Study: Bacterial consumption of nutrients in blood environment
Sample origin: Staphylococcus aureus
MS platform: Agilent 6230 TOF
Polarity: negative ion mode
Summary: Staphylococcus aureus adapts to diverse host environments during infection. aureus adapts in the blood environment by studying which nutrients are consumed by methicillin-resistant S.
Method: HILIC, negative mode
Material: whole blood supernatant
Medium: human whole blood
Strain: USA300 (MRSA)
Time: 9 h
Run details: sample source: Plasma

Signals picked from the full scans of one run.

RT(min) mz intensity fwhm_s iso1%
12.79 240.955 4.8e4 21 -
12.81 254.939 3.3e4 23 -
12.84 290.941 5.6e4 34 -
12.96 238.943 5.7e4 31 -
12.96 160.841 5.2e4 19 -
12.96 240.950 3.6e4 14 -
12.96 250.945 3.3e4 36 -
12.98 162.838 4.8e4 19 -
12.98 314.925 3.3e4 40 -
12.99 222.951 5.5e4 32 -
13.01 274.947 5.1e4 34 -
13.03 298.935 5.5e4 41 -
13.24 155.007 6.4e4 180 -
14.43 192.938 3.3e4 76 12
14.98 182.030 4.1e4 163 -
16.09 96.961 1.6e5 269 -
16.67 155.006 3.3e4 25 -
17.04 155.006 3.3e4 28 -
18.96 208.959 1.8e5 8 -
